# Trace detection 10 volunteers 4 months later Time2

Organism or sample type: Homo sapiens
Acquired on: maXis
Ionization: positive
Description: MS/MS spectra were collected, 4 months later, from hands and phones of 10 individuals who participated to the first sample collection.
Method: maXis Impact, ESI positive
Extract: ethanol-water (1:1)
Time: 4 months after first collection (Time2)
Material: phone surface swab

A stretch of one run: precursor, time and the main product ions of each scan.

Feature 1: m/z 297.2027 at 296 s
strong (>30%): 279.2331 288.1537 297.2036
medium (5-30%): 93.0685 95.0566 108.0916 117.0751 123.0805 210.0652 243.0642 269.1143 278.1907 281.2271 284.1810

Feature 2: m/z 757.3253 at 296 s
strong (>30%): 757.3235
medium (5-30%): 148.9719 352.1014 369.1499 385.1355 396.1688 421.2545 430.2270 439.1848 440.1891 567.2355 755.3334 755.4000 755.4830

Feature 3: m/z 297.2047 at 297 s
strong (>30%): 95.0858 96.0956 109.0955 117.0688 127.1132 159.1143 161.0669 165.1463 208.1171 266.0932 276.2557 278.1478 279.2293 297.2074

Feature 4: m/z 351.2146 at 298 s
strong (>30%): 351.2150
medium (5-30%): 109.0996 121.0654 141.0921 216.0904 221.1132 277.1860 281.2031 291.1892 304.2058 331.0537 333.2518 336.1901 341.1823

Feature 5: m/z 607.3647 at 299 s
strong (>30%): 605.3289 605.4002 607.3708
medium (5-30%): 210.1201 248.1640 267.0811 307.1321 333.1730 343.1555 443.2702 447.2639 585.4940 598.3395 605.3454

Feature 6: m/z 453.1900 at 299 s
strong (>30%): 451.2252 451.2971 453.1861
medium (5-30%): 105.0694 141.0543 243.0892 257.0903 278.1279 375.7209 393.3046 398.2220 400.2699 433.2916 451.2682

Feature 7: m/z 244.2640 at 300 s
strong (>30%): 244.2631
medium (5-30%): 111.1063 118.9756 151.1111 160.9127 181.0033 193.0841 197.1529 198.1584 203.1376 208.1363 226.1456 226.2535 237.1861

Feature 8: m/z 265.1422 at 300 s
strong (>30%): 95.0876 167.1007 246.0800 265.1408
medium (5-30%): 133.0701 134.1075 179.1019 199.0419 218.9579 225.0425 243.0979 248.0696 248.1699 263.0725

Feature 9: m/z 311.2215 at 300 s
strong (>30%): 99.0442 99.1136 113.1336 147.0783 155.1089 174.0745 177.1311 183.1005 212.1093 239.1333 260.1401 277.1824 281.1627 309.2018

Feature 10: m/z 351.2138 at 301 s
strong (>30%): 351.2119
medium (5-30%): 93.0281 105.0672 109.0621 174.1034 177.0225 215.0265 235.1461 249.1114 292.1232 305.1920 312.1571 332.1441 349.0069

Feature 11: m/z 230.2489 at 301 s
strong (>30%): 230.2485
medium (5-30%): 97.9894 115.0788 151.1464 158.0700 183.0494 187.9828 189.1005 195.0915 203.0121 212.2365 213.2384 220.0961 223.0288

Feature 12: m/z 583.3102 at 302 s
strong (>30%): 583.3107
medium (5-30%): 125.0987 181.1238 221.1100 227.1239 241.1526 272.1360 373.3016 389.1354 395.2044 409.2361 423.2026 581.3013 581.3378
